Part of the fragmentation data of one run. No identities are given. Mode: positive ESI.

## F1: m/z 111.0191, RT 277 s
m/e: 103.1389, 99.9045, 99.0133, 92.9962, 88.0237, 87.0043, 79.0668, 79.0173, 78.9961
RelativeIntensity: 24, 23, 100, 80, 74, 95, 19, 74, 64

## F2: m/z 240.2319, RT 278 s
m/e: 240.2317, 227.0594, 220.9444, 220.2556, 218.1170, 216.9249, 216.0493, 209.1864, 208.1429, 208.1055, 201.1197, 200.1311, 190.0928, 182.1274, 163.0790, 159.9679, 152.9385, 149.0939, 131.0855, 131.0012, 125.0938, 107.0849
RelativeIntensity: 100, 5, 5, 6, 5, 4, 7, 5, 7, 7, 6, 5, 5, 7, 6, 5, 5, 5, 6, 7, 6, 5

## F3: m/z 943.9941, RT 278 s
m/e: 943.9960, 923.8391, 831.8092, 795.5809, 777.8802, 691.0551, 669.2154, 666.1299, 614.2843, 481.2599, 406.2300, 387.2671, 381.1426, 366.2567, 365.2758, 319.1145, 315.1204, 261.0779, 211.1425, 211.0992, 196.8637, 181.0546
RelativeIntensity: 100, 33, 27, 28, 37, 32, 28, 33, 34, 26, 30, 28, 43, 31, 33, 26, 40, 34, 35, 26, 31, 42

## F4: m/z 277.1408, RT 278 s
m/e: 277.1407, 274.1189, 265.1065, 256.1270, 255.0960, 254.0609, 248.1071, 241.1534, 220.8941, 207.0675, 205.9807, 196.1300, 195.9071, 183.0848, 171.1361, 150.0504, 125.0922
RelativeIntensity: 100, 23, 51, 44, 55, 22, 40, 26, 40, 18, 21, 35, 77, 14, 9, 36, 31

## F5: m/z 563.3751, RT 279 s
m/e: 563.3769, 561.3352, 527.3434, 510.4883, 505.3169, 487.1806, 459.2084, 443.2962, 433.8230, 409.2439, 379.9196, 371.1574, 365.2725, 360.2236, 307.0854, 303.1676, 267.1421, 265.1486, 259.1392, 249.1614, 146.0934, 97.0644
RelativeIntensity: 100, 22, 7, 7, 9, 8, 8, 8, 7, 8, 7, 7, 11, 7, 7, 7, 8, 7, 7, 9, 6, 9

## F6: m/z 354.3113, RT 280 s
m/e: 354.3095, 332.1285, 321.2605, 320.2560, 311.3105, 304.0728, 303.2425, 302.2490, 298.2773, 292.2634, 277.2482, 261.2227, 238.0205, 210.1807, 199.1489, 191.0985, 179.0678, 161.1330, 133.0960, 125.0944, 114.0975, 97.1037
RelativeIntensity: 100, 15, 18, 100, 41, 17, 27, 16, 15, 30, 18, 22, 14, 15, 15, 15, 17, 16, 16, 19, 15, 15

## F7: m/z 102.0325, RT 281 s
m/e: 97.0287, 92.0009, 91.0280, 88.0232, 86.0288, 84.9596, 84.0814, 82.0182, 79.0164, 78.9908
RelativeIntensity: 20, 14, 20, 81, 9, 14, 18, 20, 100, 14

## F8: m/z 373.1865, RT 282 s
m/e: 373.1857, 361.1573, 355.2851, 337.1088, 308.0663, 273.1083, 246.8985, 245.1349, 233.1271, 229.1454, 220.1110, 200.1275, 174.0855, 173.0796, 165.0955, 158.9024, 155.0695, 149.0963, 130.0462, 129.0572, 111.0631, 111.0442
RelativeIntensity: 100, 36, 28, 28, 29, 53, 44, 30, 34, 32, 29, 36, 31, 36, 28, 28, 36, 29, 45, 32, 30, 28

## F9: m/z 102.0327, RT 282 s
m/e: 100.0239, 99.9065, 97.0292, 88.0676, 88.0223, 87.9686, 79.0168
RelativeIntensity: 18, 6, 49, 6, 100, 15, 57

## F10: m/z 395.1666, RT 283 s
m/e: 395.1687, 393.2094, 392.7065, 385.1786, 380.2535, 374.7280, 373.1963, 363.7263, 359.2122, 352.0851, 293.1474, 271.1254, 264.1257, 240.1562, 212.9597, 181.0547, 156.9841, 156.1125, 129.0563, 122.0547, 121.1023, 82.0643
RelativeIntensity: 100, 7, 5, 7, 6, 5, 5, 7, 6, 5, 7, 7, 6, 5, 6, 6, 5, 6, 6, 6, 6, 7

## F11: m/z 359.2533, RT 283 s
m/e: 343.1465, 325.1691, 315.2676, 315.0816, 297.2573, 293.2292, 283.2250, 281.0688, 227.2250, 227.1914, 226.2168, 223.2073, 217.0832, 211.1282, 175.0802, 167.1052, 149.1304, 133.0662, 116.0917, 115.0857, 95.0884, 88.0713
RelativeIntensity: 25, 22, 31, 25, 46, 28, 21, 25, 22, 21, 100, 23, 25, 22, 24, 21, 25, 25, 29, 66, 23, 22

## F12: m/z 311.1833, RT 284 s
m/e: 311.1853, 308.7409, 295.2125, 295.1852, 294.1773, 294.0681, 293.2019, 293.1746, 291.0895, 290.1429, 285.1038, 277.2118, 275.2008, 263.1576, 255.1692, 248.1981, 218.1019, 143.9938, 136.0605, 124.1125, 123.0351, 109.1034
RelativeIntensity: 100, 51, 54, 43, 45, 66, 44, 67, 41, 43, 59, 50, 44, 75, 56, 51, 52, 48, 41, 56, 52, 57

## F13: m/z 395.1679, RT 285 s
m/e: 395.1664, 393.2564, 393.2227, 373.1732, 372.6697, 366.6699, 365.2384, 358.2020, 357.0805, 337.2257, 321.8793, 317.1339, 293.1371, 245.0757, 239.1426, 238.1864, 219.1672, 215.1843, 211.1657, 209.1174, 197.0789, 175.1295
RelativeIntensity: 100, 12, 10, 8, 10, 9, 10, 10, 10, 9, 9, 10, 9, 10, 9, 11, 10, 9, 8, 8, 8, 8

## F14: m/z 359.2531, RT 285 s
m/e: 357.2422, 340.2696, 315.2589, 313.0994, 310.1588, 297.2592, 287.2717, 271.2401, 262.1273, 247.0549, 242.1186, 241.1936, 241.1163, 227.2214, 226.2150, 207.0790, 191.1095, 181.9663, 159.1584, 138.1531, 116.0697, 115.0854
RelativeIntensity: 29, 35, 57, 37, 35, 53, 49, 34, 35, 39, 36, 31, 30, 68, 67, 31, 37, 30, 29, 30, 36, 100

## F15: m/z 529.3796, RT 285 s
m/e: 527.3312, 527.2537, 490.8204, 483.3667, 469.2811, 469.2107, 455.2212, 439.2829, 436.6839, 425.2440, 402.7239, 380.2030, 301.1474, 291.2287, 251.7505, 229.0791, 189.0626, 187.1056, 153.1330, 140.1425, 126.0713, 123.1190
RelativeIntensity: 100, 45, 50, 37, 40, 41, 39, 43, 50, 38, 45, 36, 36, 43, 36, 38, 48, 55, 48, 45, 37, 43

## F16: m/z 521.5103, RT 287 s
m/e: 519.3226, 519.3071, 507.9960, 498.4911, 461.2580, 433.6533, 414.2597, 393.8866, 351.1110, 262.1918, 243.1696, 243.0237, 238.1618, 233.1879, 233.0786, 218.1048, 211.0616, 210.1130, 189.0461, 157.1038, 143.0853, 137.0558
RelativeIntensity: 100, 77, 47, 92, 39, 47, 44, 39, 47, 51, 44, 43, 47, 40, 47, 50, 39, 50, 41, 47, 47, 49

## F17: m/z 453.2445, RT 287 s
m/e: 453.2465, 451.2699, 438.2157, 423.2396, 421.2643, 415.2690, 414.2557, 411.0538, 409.2401, 348.1563, 314.1518, 249.1395, 244.0953, 215.0600, 212.9713, 184.0798, 153.0936, 129.0857, 111.0442, 109.1024, 99.0629, 81.0649
RelativeIntensity: 100, 91, 62, 65, 72, 62, 62, 68, 79, 63, 83, 67, 63, 84, 64, 83, 60, 68, 63, 70, 59, 69

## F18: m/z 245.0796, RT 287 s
m/e: 245.0813, 235.0882, 233.0482, 231.0685, 227.9450, 227.2064, 222.0582, 221.9485, 211.0617, 210.1432, 203.1360, 203.0919, 203.0266, 202.8990, 201.0182, 199.9925, 199.0648, 198.1332, 193.0182, 178.1263, 99.0847, 83.0879
RelativeIntensity: 100, 30, 22, 26, 31, 26, 24, 27, 34, 38, 47, 37, 21, 26, 31, 34, 31, 39, 29, 38, 26, 29

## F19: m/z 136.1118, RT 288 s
m/e: 136.1120, 91.9189
RelativeIntensity: 100, 16

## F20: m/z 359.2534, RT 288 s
m/e: 359.2546, 357.2611, 338.9049, 318.1519, 317.0843, 315.2613, 314.2556, 287.2719, 287.1649, 268.1744, 249.0862, 223.1360, 223.0052, 154.9708, 145.0657, 141.0643, 127.1081, 116.0917, 116.0681, 115.0870, 107.0870, 83.0843
RelativeIntensity: 23, 25, 22, 23, 28, 25, 24, 31, 24, 26, 21, 30, 21, 26, 33, 21, 27, 31, 39, 100, 26, 23

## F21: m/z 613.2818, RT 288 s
m/e: 613.2891, 611.3215, 611.2970, 611.2659, 605.1296, 579.3505, 574.3173, 560.6447, 559.3590, 499.5360, 437.1458, 387.1654, 365.1472, 363.2141, 359.1935, 335.1896, 271.0501, 243.1262, 187.0349, 167.0705, 166.0970, 89.0659
RelativeIntensity: 100, 20, 21, 18, 14, 12, 15, 12, 13, 15, 12, 15, 18, 12, 12, 12, 12, 15, 12, 13, 12, 14

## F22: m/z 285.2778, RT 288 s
m/e: 285.2777, 269.1596, 267.0447, 266.2485, 255.1089, 245.0763, 242.9152, 240.2283, 240.1378, 221.1013, 221.0421, 203.0238, 202.1145, 201.0888, 179.0732, 153.0936, 121.1045, 113.0963, 111.1197, 101.0956
RelativeIntensity: 100, 45, 50, 35, 58, 64, 53, 89, 30, 57, 28, 15, 36, 21, 57, 45, 56, 44, 62, 59

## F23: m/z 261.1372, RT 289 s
m/e: 259.2163, 256.7230, 253.0690, 248.2389, 240.1223, 226.2146, 223.0528, 220.0136, 213.0992, 210.0740, 209.0455, 208.1630, 203.1401, 201.1650, 193.0845, 183.0202, 167.0319, 155.9833, 146.1151
RelativeIntensity: 49, 7, 44, 26, 77, 49, 56, 42, 100, 82, 36, 70, 43, 44, 26, 63, 61, 68, 25

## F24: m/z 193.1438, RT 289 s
m/e: 182.1731, 170.0704, 166.0021, 155.0476, 151.9458, 139.1280, 139.0036, 138.1287, 135.9677, 126.9959, 123.1212, 122.0943, 103.0521, 99.0411, 96.0815, 84.0790, 83.0739, 82.0654
RelativeIntensity: 24, 44, 28, 24, 39, 36, 31, 40, 27, 24, 45, 45, 26, 27, 46, 57, 100, 38

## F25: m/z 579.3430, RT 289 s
m/e: 563.2820, 558.3052, 545.3275, 539.1638, 514.6023, 489.2874, 477.1910, 463.2135, 422.2331, 382.1148, 367.2190, 363.2093, 276.1691, 264.2034, 235.0913, 209.0743, 193.0569, 184.0745, 175.0743, 150.0627, 117.0910, 105.0476
RelativeIntensity: 96, 77, 89, 85, 85, 77, 78, 78, 85, 81, 85, 93, 81, 100, 77, 77, 77, 76, 78, 76, 99, 80

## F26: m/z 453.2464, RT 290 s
m/e: 453.2447, 451.2673, 433.9021, 395.2139, 389.1534, 356.1034, 342.2439, 336.1923, 299.2097, 267.1702, 262.1081, 245.8927, 239.1180, 229.1274, 229.0641, 227.1284, 218.0961, 215.2165, 207.1134, 192.0240, 160.1190, 134.0875
RelativeIntensity: 100, 41, 37, 26, 34, 31, 26, 36, 32, 37, 27, 32, 30, 30, 25, 26, 35, 26, 28, 27, 26, 33

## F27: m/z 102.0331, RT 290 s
m/e: 100.0348, 99.9702, 97.0285, 92.9636, 91.0215, 88.0228, 84.9560, 82.0228, 80.9951, 79.9186, 79.0165
RelativeIntensity: 22, 10, 49, 11, 18, 100, 12, 14, 12, 6, 54

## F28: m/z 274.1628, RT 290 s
m/e: 266.1446, 264.1677, 258.1375, 255.2010, 252.9445, 237.1739, 216.8575, 211.9821, 205.0792, 198.0468, 197.0481, 187.0702, 183.8558, 164.0743, 161.0572, 160.0183, 155.0897, 105.0588, 85.0312, 82.0210
RelativeIntensity: 87, 72, 57, 64, 94, 76, 52, 67, 67, 100, 81, 88, 82, 69, 88, 72, 55, 79, 81, 33

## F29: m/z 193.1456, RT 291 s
m/e: 190.1121, 182.1194, 150.9539, 150.0919, 138.1291, 135.1011, 135.0571, 133.9608, 119.0198, 84.0905, 84.0759, 83.0745, 83.0480, 82.0625
RelativeIntensity: 12, 51, 40, 57, 100, 48, 42, 46, 63, 39, 59, 40, 46, 53

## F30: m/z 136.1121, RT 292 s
m/e: 136.1123, 93.0654
RelativeIntensity: 100, 9

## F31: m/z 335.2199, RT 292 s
m/e: 335.2191, 333.1740, 321.0088, 315.2159, 304.1353, 292.1498, 290.2107, 283.1447, 281.0255, 280.2387, 279.2168, 277.1754, 271.0239, 254.8578, 247.1176, 235.0974, 207.0361, 201.0436, 195.1002, 173.1572, 169.1037, 139.0669
RelativeIntensity: 100, 17, 17, 21, 22, 25, 15, 29, 21, 17, 26, 19, 26, 18, 15, 24, 19, 25, 21, 21, 25, 25

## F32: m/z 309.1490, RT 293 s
m/e: 309.1465, 307.1135, 291.1879, 267.1120, 259.1105, 245.1598, 236.0831, 232.1133, 224.1717, 209.1116, 207.0819, 195.0807, 193.0955, 187.0756, 179.0758, 175.0742, 171.1049, 163.0704, 137.0628, 135.0779, 107.0499, 95.0864
RelativeIntensity: 100, 14, 19, 25, 16, 16, 28, 13, 14, 14, 15, 14, 16, 16, 17, 14, 14, 17, 18, 16, 15, 15

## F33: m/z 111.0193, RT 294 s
m/e: 108.9506, 102.0343, 100.0657, 100.0119, 99.0114, 98.0079, 97.0742, 97.0272, 96.1295, 96.0105, 92.9732, 91.0261, 91.0015, 88.0209, 87.0043, 79.0244, 78.9986, 77.9981
RelativeIntensity: 11, 59, 13, 67, 80, 37, 51, 68, 15, 15, 6, 55, 34, 49, 54, 63, 54, 100

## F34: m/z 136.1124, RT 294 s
m/e: 136.1133, 117.0005
RelativeIntensity: 100, 13

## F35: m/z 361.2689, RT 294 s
m/e: 361.2727, 227.2208, 226.2175
RelativeIntensity: 11, 12, 100

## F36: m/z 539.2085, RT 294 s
m/e: 539.2116, 536.2808, 519.2898, 512.4778, 509.9894, 501.0180, 498.4937, 489.6657, 441.8141, 395.2226, 331.2332, 310.3164, 299.1544, 290.0479, 267.1486, 259.1392, 257.0514, 239.1456, 228.1883, 191.1067, 125.0966, 105.1169
RelativeIntensity: 100, 12, 8, 7, 7, 8, 10, 7, 7, 8, 7, 8, 12, 8, 8, 7, 7, 10, 8, 8, 11, 8

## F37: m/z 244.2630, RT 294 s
m/e: 244.2668, 235.0606, 219.1082, 213.0526, 212.1095, 209.9182, 209.8374, 207.1677, 205.1361, 205.0990, 203.1825, 203.1400, 202.0239, 180.1907, 168.0338, 159.1132, 155.0525, 138.1320, 124.9831, 115.0881, 112.1226
RelativeIntensity: 100, 13, 10, 19, 17, 2, 7, 12, 11, 13, 4, 15, 12, 18, 15, 12, 19, 17, 19, 17, 12

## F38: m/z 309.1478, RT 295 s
m/e: 309.1502, 298.1639, 293.2018, 289.1402, 282.1575, 279.1568, 250.1299, 234.1431, 230.0862, 229.0790, 223.0804, 206.0864, 200.1049, 199.0225, 188.0786, 187.0810, 175.0847, 163.1069, 157.0688, 145.0465, 137.0599, 81.0667
RelativeIntensity: 100, 40, 39, 33, 33, 36, 67, 31, 34, 39, 39, 37, 38, 34, 34, 40, 32, 31, 31, 31, 31, 30

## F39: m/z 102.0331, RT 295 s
m/e: 100.0318, 99.9184, 98.0039, 91.0280, 88.0657, 88.0206, 85.0293, 84.9597, 79.0173
RelativeIntensity: 32, 9, 23, 12, 8, 84, 20, 21, 100

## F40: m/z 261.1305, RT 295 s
m/e: 261.1338, 259.1072, 237.1186, 227.1270, 219.0198, 218.1165, 216.9688, 209.1202, 198.9692, 195.9266, 194.9417, 191.0819, 178.1342, 173.0655, 160.9814, 133.1006, 132.9835
RelativeIntensity: 100, 19, 19, 20, 12, 11, 12, 15, 15, 11, 16, 14, 12, 16, 9, 13, 15

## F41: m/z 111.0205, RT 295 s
m/e: 109.0171, 108.1275, 102.0363, 100.0321, 98.9598, 97.0115, 88.0208
RelativeIntensity: 86, 44, 100, 81, 52, 95, 97

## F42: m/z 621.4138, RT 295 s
m/e: 621.4203, 619.3368, 618.4048, 601.3230, 566.8534, 556.3294, 555.3275, 545.7269, 540.2917, 519.2943, 503.3371, 503.2656, 431.2318, 417.2503, 416.2265, 374.2003, 355.1574, 292.8441, 280.9486, 259.1296, 227.1186, 186.0128
RelativeIntensity: 100, 9, 5, 5, 6, 5, 6, 7, 6, 5, 6, 6, 6, 5, 9, 5, 7, 7, 5, 5, 10, 6

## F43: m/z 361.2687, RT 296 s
m/e: 361.2703, 306.2351, 227.2193, 226.2155, 109.0975
RelativeIntensity: 19, 5, 12, 100, 4

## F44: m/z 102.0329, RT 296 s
m/e: 100.0338, 97.0252, 93.0039, 91.0307, 88.1105, 88.0240, 84.9620, 82.0174, 79.0182
RelativeIntensity: 24, 13, 19, 41, 6, 92, 23, 21, 100

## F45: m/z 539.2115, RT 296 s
m/e: 539.2098, 537.3391, 537.2603, 536.3378, 536.2607, 525.3071, 521.3001, 509.9967, 507.5056, 507.4882, 498.5008, 473.2513, 433.9557, 404.4830, 404.1388, 352.1895, 319.9326, 316.1634, 282.2879, 249.1520, 228.0681, 145.0968
RelativeIntensity: 100, 43, 20, 17, 18, 20, 23, 30, 21, 23, 48, 19, 19, 22, 24, 19, 19, 20, 18, 17, 18, 19

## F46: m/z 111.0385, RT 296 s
m/e: 109.0379, 108.0282, 102.0322, 101.0116, 100.0696, 100.0315, 99.0925, 99.0119, 97.0262, 97.0115, 91.0242, 91.0071, 88.0246, 88.0090, 87.9443, 87.0080, 83.0443, 79.0161, 79.0014
RelativeIntensity: 40, 12, 21, 49, 11, 54, 7, 98, 53, 11, 49, 42, 100, 46, 50, 52, 39, 50, 46

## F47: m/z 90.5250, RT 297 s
m/e: 88.0216, 88.0040, 80.1144, 79.1093, 79.0161
RelativeIntensity: 78, 19, 7, 8, 100

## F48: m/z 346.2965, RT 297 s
m/e: 346.2970, 344.2753, 335.2367, 329.2368, 292.1938, 229.2085, 228.2073, 227.2009, 226.2263, 225.1679, 217.1212, 213.1484, 209.1921, 209.1115, 203.1285, 198.1979, 165.0929, 164.0742, 158.9801, 133.1028, 100.0477, 96.0923
RelativeIntensity: 88, 21, 21, 25, 20, 18, 37, 100, 21, 23, 17, 21, 19, 24, 21, 22, 21, 17, 19, 21, 28, 17

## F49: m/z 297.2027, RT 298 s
m/e: 291.6838, 278.1203, 276.1523, 275.2469, 258.1182, 257.2438, 250.0953, 240.2455, 239.2317, 238.0905, 230.0499, 208.0767, 205.9463, 197.8954, 196.1216, 193.1037, 193.0567, 149.1351, 127.0721, 125.0988, 119.9530, 96.0865
RelativeIntensity: 40, 35, 30, 42, 39, 100, 43, 32, 57, 36, 43, 37, 32, 36, 32, 32, 32, 36, 38, 38, 33, 40

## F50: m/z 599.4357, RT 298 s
m/e: 599.4442, 597.3535, 597.2854, 561.2051, 552.2363, 550.2878, 525.8545, 495.0442, 422.2122, 409.2695, 365.0823, 362.6640, 338.0300, 326.0990, 322.1863, 231.0502, 211.0904, 193.1618, 193.0844, 184.0662, 175.1313, 133.0822
RelativeIntensity: 20, 56, 100, 22, 20, 21, 23, 22, 25, 21, 21, 22, 21, 22, 21, 20, 28, 25, 20, 23, 26, 21

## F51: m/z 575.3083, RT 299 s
m/e: 573.3007, 539.2560, 527.0968, 415.2158, 388.2096, 387.2132, 387.1889, 357.1669, 356.2084, 351.1781, 343.1390, 337.1050, 311.1303, 273.1017, 262.1531, 227.1275, 222.9279, 213.1107, 179.1050, 178.1023, 141.1020, 115.0774
RelativeIntensity: 57, 63, 43, 35, 37, 36, 77, 37, 36, 37, 44, 38, 39, 42, 39, 100, 36, 48, 43, 46, 37, 45

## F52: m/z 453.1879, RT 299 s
m/e: 453.1906, 413.2690, 412.2570, 393.2666, 387.2475, 387.1261, 378.2342, 368.1996, 341.2467, 331.1101, 317.1267, 303.2508, 294.1021, 261.1822, 254.0386, 251.0909, 243.1074, 234.1401, 231.1682, 183.0956, 181.1189, 107.0808
RelativeIntensity: 100, 11, 9, 9, 9, 9, 9, 11, 9, 9, 9, 9, 11, 12, 10, 10, 10, 9, 10, 9, 10, 10

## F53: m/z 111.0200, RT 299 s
m/e: 109.0369, 101.0876, 100.9456, 100.0318, 100.0099, 99.0120, 97.0291, 88.0235, 88.0041
RelativeIntensity: 53, 22, 28, 44, 45, 100, 53, 57, 56

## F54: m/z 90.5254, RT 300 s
m/e: 88.0229, 80.0254, 79.0192, 78.9996
RelativeIntensity: 48, 9, 100, 25

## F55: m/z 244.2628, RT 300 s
m/e: 244.2636, 226.2581, 225.1293, 220.0372, 213.1137, 213.0759, 207.0733, 205.0307, 203.0805, 201.0916, 200.2402, 200.0346, 198.1644, 189.1173, 179.1397, 179.1077, 175.9496, 167.0653, 134.0990, 109.1024, 82.0481
RelativeIntensity: 100, 14, 9, 8, 11, 7, 7, 7, 7, 8, 6, 6, 6, 6, 6, 8, 5, 10, 8, 9, 6

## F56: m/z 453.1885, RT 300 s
m/e: 453.1873, 451.2381, 450.9596, 423.8908, 410.2754, 382.2742, 382.2314, 380.6805, 363.1306, 347.0580, 344.6634, 324.2367, 319.1181, 234.0762, 211.0934, 195.1113, 181.1216, 159.0781, 154.0900, 144.0798, 123.0417, 97.1056
RelativeIntensity: 100, 14, 19, 11, 11, 10, 10, 10, 12, 12, 13, 11, 14, 10, 13, 10, 12, 14, 11, 11, 10, 16

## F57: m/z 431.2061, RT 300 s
m/e: 429.3662, 429.2674, 411.2314, 402.2728, 388.2665, 387.9215, 297.1338, 281.1623, 279.1228, 252.0569, 244.9822, 226.2235, 199.0254, 174.2195, 171.0997, 153.1176, 147.0645, 133.0655, 132.9876, 129.0547, 110.0920, 105.0688
RelativeIntensity: 10, 12, 11, 11, 10, 11, 63, 11, 26, 12, 10, 15, 10, 15, 11, 11, 11, 100, 11, 11, 10, 12

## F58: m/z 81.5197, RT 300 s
m/e: 79.7088, 79.5454, 79.4904, 79.0191
RelativeIntensity: 26, 32, 35, 100

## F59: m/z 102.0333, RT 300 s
m/e: 102.0343, 100.0319, 97.0546, 97.0277, 91.0271, 88.9551, 88.0219, 80.0201, 79.0172, 78.9059
RelativeIntensity: 13, 14, 5, 16, 12, 5, 85, 14, 100, 4

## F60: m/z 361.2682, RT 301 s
m/e: 359.7405, 359.2067, 342.1555, 295.1304, 286.8909, 268.1744, 252.2339, 250.0986, 231.1713, 229.1544, 227.2225, 226.2169, 217.1155, 207.1048, 203.1117, 183.0848, 181.0708, 175.1059, 157.0340, 151.0712, 121.0695, 82.0300
RelativeIntensity: 37, 40, 37, 41, 32, 34, 31, 35, 32, 37, 70, 100, 60, 42, 32, 37, 37, 34, 40, 42, 37, 33

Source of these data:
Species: Homo sapiens
Acquired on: maXis
Extract: ethanol-water (1:1)
Time: 4 months after first collection (Time2)
Method: maXis Impact, ESI positive
Material: phone surface swab
Project: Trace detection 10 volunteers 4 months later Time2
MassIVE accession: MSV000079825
